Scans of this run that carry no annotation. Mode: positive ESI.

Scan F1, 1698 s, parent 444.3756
193.007, 22
255.218, 31
257.190, 41
263.177, 29
269.273, 30
309.221, 29
311.313, 999
325.335, 251
326.274, 32
330.327, 30
336.277, 22
356.149, 43
376.278, 38
381.199, 25
384.256, 98
385.206, 92
386.317, 32
388.319, 98
393.332, 53
401.011, 52
412.382, 32
425.716, 68
426.454, 89
427.448, 126

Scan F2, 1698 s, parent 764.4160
184.071, 149
185.074, 25
216.097, 44
219.172, 924
241.154, 65
242.076, 178
285.081, 463
300.092, 139
327.164, 63
328.086, 588
518.256, 96
546.250, 999
736.420, 140
764.415, 842

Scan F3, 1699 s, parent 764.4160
285.044, 73
328.128, 139
546.271, 999
547.242, 129
577.719, 24
579.631, 64
705.585, 34
708.310, 32
736.465, 236
737.467, 86
746.483, 50
764.418, 523

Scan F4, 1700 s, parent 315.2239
91.053, 22
117.069, 134
138.991, 9
147.077, 7
187.072, 11
187.109, 74
212.904, 15
255.884, 5
257.884, 16
269.151, 5
269.186, 18
274.965, 33
297.178, 6
315.223, 999

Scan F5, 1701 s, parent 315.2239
105.142, 52
117.099, 650
124.975, 37
133.002, 47
144.838, 46
165.040, 21
173.019, 23
175.042, 48
187.156, 481
188.011, 67
189.181, 59
193.101, 77
195.104, 93
199.104, 126
213.141, 175
216.040, 50
217.113, 51
219.035, 38
223.090, 58
227.179, 65
231.241, 31
235.071, 45
241.260, 316
251.112, 93
254.196, 36
255.125, 129
257.245, 63
258.096, 32
269.193, 218
270.106, 27
274.086, 42
282.914, 37
287.263, 140
297.095, 999
298.342, 148

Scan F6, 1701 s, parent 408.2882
93.069, 116
95.085, 374
97.100, 52
102.054, 41
105.069, 36
107.084, 196
109.100, 407
111.116, 43
119.015, 122
119.084, 46
121.100, 311
123.115, 314
133.100, 49
135.115, 279
136.041, 999
137.131, 160
147.115, 68
148.041, 54
149.131, 406
161.131, 97
163.146, 157
175.146, 46
177.162, 79
189.161, 55
191.177, 86
203.177, 76
205.192, 51
217.192, 65
273.254, 65
305.227, 24
408.287, 104

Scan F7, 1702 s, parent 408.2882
95.090, 73
102.087, 32
107.088, 37
109.073, 107
119.011, 101
121.049, 89
123.148, 105
135.059, 99
135.987, 999
137.110, 46
147.991, 33
149.066, 245
161.183, 48
163.087, 210
175.197, 52
177.119, 207
189.123, 87
191.143, 212
203.132, 181
204.040, 57
205.173, 41
216.060, 44
217.169, 282
221.165, 49
250.094, 42
272.112, 55
273.234, 892
284.234, 34
305.183, 347
307.213, 81
331.307, 33
340.303, 69
346.256, 30
362.334, 33
390.415, 39
391.255, 348

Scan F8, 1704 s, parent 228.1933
151.058, 39
175.084, 316
193.110, 822
210.102, 148
211.088, 999

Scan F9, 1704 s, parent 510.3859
104.106, 999
124.998, 30
184.071, 195
510.384, 434

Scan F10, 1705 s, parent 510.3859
125.111, 44
167.902, 211
184.009, 378
206.870, 61
239.009, 48
280.024, 102
283.184, 40
294.189, 51
303.204, 83
309.237, 49
338.385, 279
356.299, 78
358.259, 50
365.179, 42
367.283, 43
375.333, 61
380.282, 70
390.917, 51
425.311, 99
428.687, 43
433.430, 146
447.450, 81
449.257, 940
450.347, 210
451.346, 328
452.067, 223
453.122, 131
454.262, 99
466.212, 137
475.349, 77
478.284, 58
492.391, 999
493.354, 986
494.122, 77
500.956, 48
502.054, 153

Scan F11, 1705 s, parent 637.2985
147.115, 134
165.029, 20
184.071, 71
189.162, 20
239.044, 77
260.989, 25
271.203, 24
295.106, 39
337.020, 419
353.184, 49
393.082, 531
413.049, 21
449.144, 267
469.112, 144
525.173, 538
581.236, 817
637.298, 999

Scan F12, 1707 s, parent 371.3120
111.114, 26
128.983, 192
147.009, 176
195.076, 109
241.080, 250
259.105, 810
265.201, 102
268.249, 27
268.961, 31
283.196, 179
294.951, 48
309.245, 202
310.177, 27
310.985, 59
328.980, 404
353.213, 999
354.200, 55
355.061, 210

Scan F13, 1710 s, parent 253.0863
95.085, 174
97.101, 54
98.983, 49
108.925, 743
109.100, 138
116.967, 543
122.979, 51
123.116, 104
126.936, 167
132.961, 264
133.100, 44
135.115, 74
138.991, 77
150.954, 215
150.972, 65
151.109, 40
151.146, 50
165.089, 44
168.982, 999
193.000, 142
195.034, 567
195.100, 40
196.166, 80
197.113, 43
207.135, 43
211.027, 82
211.909, 85
217.156, 42
217.193, 44
227.921, 66
229.921, 999
235.143, 45
235.162, 60
235.201, 98
236.197, 44
239.917, 258

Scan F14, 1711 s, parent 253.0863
99.055, 31
139.082, 43
140.995, 33
147.165, 44
150.072, 22
151.057, 33
161.159, 41
169.086, 35
169.992, 25
174.978, 164
176.981, 115
179.934, 21
183.152, 51
191.944, 20
192.896, 415
194.117, 38
194.965, 999
197.023, 37
207.173, 67
209.188, 22
211.017, 687
217.149, 278
221.140, 53
224.894, 35
235.127, 980
235.969, 54

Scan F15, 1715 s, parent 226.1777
163.182, 26
165.136, 24
167.173, 25
173.118, 333
191.102, 364
198.102, 28
208.145, 999
209.127, 783

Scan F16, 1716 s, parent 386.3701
118.085, 37
276.885, 35
295.261, 30
297.278, 50
310.306, 96
324.323, 91
325.326, 999
354.296, 205
368.309, 44
386.375, 86

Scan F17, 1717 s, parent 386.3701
123.143, 23
305.274, 21
311.078, 35
325.355, 999
326.301, 81
327.313, 48
340.257, 25
341.245, 26
343.197, 22
354.409, 291
368.319, 441
369.273, 121
377.759, 22

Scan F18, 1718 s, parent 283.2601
85.086, 21
141.186, 20
177.138, 32
183.170, 26
185.103, 91
191.058, 20
195.068, 51
199.126, 69
209.105, 27
211.191, 35
213.158, 89
223.144, 50
227.222, 122
239.052, 22
241.203, 41
247.242, 274
248.197, 55
265.175, 999
266.201, 213

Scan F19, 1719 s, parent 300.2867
101.123, 24
168.211, 32
197.154, 81
200.044, 45
254.178, 76
255.020, 28
257.253, 25
265.252, 42
282.286, 386
283.247, 999

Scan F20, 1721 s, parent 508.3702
180.879, 257
184.103, 126
240.113, 389
240.989, 35
267.254, 47
278.213, 54
307.362, 72
310.344, 30
317.224, 29
347.391, 28
389.281, 30
392.279, 41
414.849, 41
416.334, 52
421.310, 270
422.820, 102
424.144, 33
427.014, 29
434.223, 85
435.433, 32
438.700, 44
445.299, 177
448.425, 465
449.317, 119
450.218, 300
451.079, 69
452.337, 251
463.473, 103
464.878, 74
466.449, 68
472.447, 68
473.457, 81
476.546, 30
490.400, 999
491.322, 384
499.777, 62

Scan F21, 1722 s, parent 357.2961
115.038, 267
209.912, 24
227.922, 191
237.918, 63
265.937, 37
267.965, 334
276.813, 31
279.954, 36
286.809, 22
287.003, 59
296.290, 24
298.843, 20
316.855, 999
317.856, 47
326.850, 297

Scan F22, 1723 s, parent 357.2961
113.062, 89
114.929, 409
133.001, 207
209.055, 27
227.077, 179
229.031, 37
243.297, 25
245.103, 999
258.198, 20
259.831, 25
265.213, 94
268.998, 38
283.271, 64
297.166, 56
299.117, 24
301.204, 42
311.204, 31
313.095, 51
316.195, 24
321.351, 37
329.167, 50
339.184, 363
340.213, 127
341.188, 20
343.412, 25

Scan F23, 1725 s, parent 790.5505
184.025, 61
185.117, 37
427.204, 36
506.247, 25
591.593, 50
605.603, 999
649.534, 28
660.461, 23
731.622, 86
734.265, 22
746.525, 26
747.684, 20
754.504, 33
771.549, 28
772.550, 170
773.787, 56

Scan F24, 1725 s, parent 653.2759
329.093, 92
369.178, 50
385.155, 41
409.058, 66
541.150, 353
597.212, 999
653.274, 761

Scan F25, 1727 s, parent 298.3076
81.002, 41
136.064, 94
147.123, 83
184.045, 60
189.145, 25
199.229, 102
207.184, 139
208.117, 131
212.227, 399
232.050, 71
238.135, 291
240.276, 74
241.170, 132
243.234, 133
256.206, 92
256.989, 154
263.265, 345
280.273, 999
281.250, 725

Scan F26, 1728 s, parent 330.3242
254.027, 31
270.184, 163
295.020, 20
302.746, 35
312.249, 241
313.261, 999
313.872, 49

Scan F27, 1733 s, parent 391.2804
113.072, 262
148.944, 709
166.990, 157
251.094, 28
261.108, 206
279.070, 999
373.329, 67

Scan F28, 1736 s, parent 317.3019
71.090, 36
75.081, 189
77.041, 25
89.118, 38
93.007, 873
99.025, 28
111.044, 26
141.132, 67
155.189, 27
203.104, 21
212.908, 22
215.156, 41
227.032, 26
253.132, 28
255.145, 61
257.117, 38
271.108, 83
273.006, 57
281.168, 31
299.311, 999
300.258, 45
300.961, 22

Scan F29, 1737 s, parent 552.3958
184.010, 999
467.414, 43
492.455, 57
493.225, 37
507.591, 32
534.337, 209
535.305, 99
543.472, 73

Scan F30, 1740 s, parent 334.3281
115.028, 22
123.121, 44
127.153, 30
149.088, 59
161.110, 31
169.110, 26
170.115, 38
179.141, 68
184.212, 79
196.039, 24
207.263, 37
210.137, 32
219.268, 32
221.278, 24
223.197, 22
224.228, 70
236.210, 33
238.173, 26
248.882, 44
252.198, 50
264.304, 74
271.173, 55
274.192, 59
275.114, 22
276.179, 24
278.248, 151
290.104, 37
292.166, 77
293.049, 25
299.297, 348
316.264, 144
317.304, 999
318.040, 28

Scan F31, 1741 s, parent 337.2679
83.053, 42
85.071, 23
109.129, 22
123.046, 49
153.087, 32
175.209, 24
191.117, 29
194.128, 35
207.182, 81
211.166, 54
217.121, 58
229.262, 24
233.106, 35
239.259, 28
249.025, 22
259.212, 41
261.029, 54
263.228, 73
270.002, 23
271.207, 26
275.238, 34
277.301, 144
278.025, 33
279.102, 105
281.181, 51
292.320, 21
293.186, 22
301.287, 63
309.198, 42
319.192, 999
320.335, 107

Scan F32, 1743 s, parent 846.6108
419.156, 21
482.367, 30
554.256, 24
562.368, 30
586.533, 33
615.265, 21
639.738, 39
660.795, 47
661.672, 999
678.928, 38
679.687, 39
700.617, 22
723.905, 22
745.186, 29
752.386, 28
753.729, 22
761.661, 52
785.472, 23
787.858, 94
788.626, 28
792.858, 49
810.585, 40
828.676, 266
829.733, 82

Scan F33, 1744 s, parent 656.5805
91.054, 48
98.042, 31
99.024, 53
105.033, 62
117.068, 115
133.084, 49
193.100, 63
205.099, 50
207.112, 44
331.085, 92
332.094, 78
354.991, 59
357.281, 52
358.282, 39
411.058, 134
412.060, 56
449.180, 35
488.087, 51
543.152, 279
544.151, 638
553.439, 34
599.211, 223
600.215, 999
601.221, 43
622.233, 33

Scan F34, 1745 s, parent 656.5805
340.394, 45
370.338, 41
371.214, 38
372.303, 21
450.272, 34
481.078, 23
536.420, 72
544.255, 42
571.460, 31
595.313, 23
597.324, 21
598.665, 64
599.346, 188
600.237, 999
601.214, 34
611.849, 33
620.547, 29
638.386, 64
639.467, 157
656.584, 170

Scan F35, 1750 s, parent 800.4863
183.960, 999
207.973, 274
208.924, 106
283.259, 176
355.249, 112
421.434, 81
423.474, 77
448.251, 93
556.357, 129
558.431, 116
578.523, 233
593.562, 783
615.602, 228
621.596, 89
659.897, 125
665.911, 85
690.450, 218
698.362, 221
700.208, 96
703.022, 98
713.648, 93
715.625, 87
717.846, 273
718.634, 99
739.254, 96
741.520, 324
742.579, 340
751.784, 138
756.537, 292
757.856, 379
764.412, 180
768.660, 187
770.443, 118
782.621, 354
783.586, 234
798.176, 79

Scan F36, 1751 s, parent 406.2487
128.139, 31
133.039, 21
175.068, 21
184.083, 23
225.154, 51
276.121, 21
280.209, 21
315.317, 31
329.199, 28
339.388, 30
340.284, 33
346.223, 51
348.319, 79
349.384, 42
353.278, 24
361.412, 40
364.212, 45
370.431, 63
371.209, 37
387.045, 87
388.358, 383
389.317, 147
390.200, 999
391.283, 393
400.467, 25

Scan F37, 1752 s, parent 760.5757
183.963, 999
184.929, 28
219.061, 33
281.028, 37
281.989, 24
283.081, 28
431.187, 22
444.001, 30
468.151, 34
469.226, 45
496.560, 25
503.380, 34
504.186, 26
505.162, 73
524.369, 85
525.368, 209
547.381, 40
554.179, 26
575.515, 107
630.385, 60
631.412, 157
675.419, 50
676.527, 26
687.453, 27
697.377, 87
700.569, 40
701.476, 32
742.451, 86
743.598, 122

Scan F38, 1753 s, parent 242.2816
109.114, 26
123.127, 115
125.108, 35
143.003, 26
155.164, 137
170.132, 105
172.129, 71
179.105, 201
182.009, 215
184.164, 104
196.121, 138
197.152, 149
198.062, 90
200.044, 331
206.165, 266
214.160, 53
224.241, 905
225.185, 999

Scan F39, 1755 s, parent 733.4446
184.029, 581
185.103, 25
417.160, 21
418.202, 24
491.184, 20
547.129, 22
548.147, 45
604.359, 32
634.586, 40
635.784, 58
647.607, 30
651.350, 30
660.476, 31
670.217, 32
673.483, 83
675.341, 31
681.033, 29
690.388, 28
697.345, 20
698.484, 539
699.337, 26
715.318, 234
716.387, 999
717.077, 52
731.536, 28

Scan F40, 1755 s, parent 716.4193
106.894, 21
133.084, 67
135.079, 76
149.094, 37
151.074, 211
163.110, 20
163.147, 37
183.793, 22
184.071, 999
189.125, 31
191.140, 495
192.142, 41
207.135, 205
220.174, 23
249.153, 21
253.964, 21
286.893, 21
315.896, 20
330.956, 36
339.279, 29
401.204, 69
509.073, 26
510.085, 47
511.081, 89
575.501, 27
699.448, 20

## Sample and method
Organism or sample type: Homo sapiens
Instrument: LTQ Orbitrap Velos
Material: cultured lung cells, lipid extract
Extract: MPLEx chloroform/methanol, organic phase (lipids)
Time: 24 h
Treatment: mock infection
Strain: Calu-3
Method: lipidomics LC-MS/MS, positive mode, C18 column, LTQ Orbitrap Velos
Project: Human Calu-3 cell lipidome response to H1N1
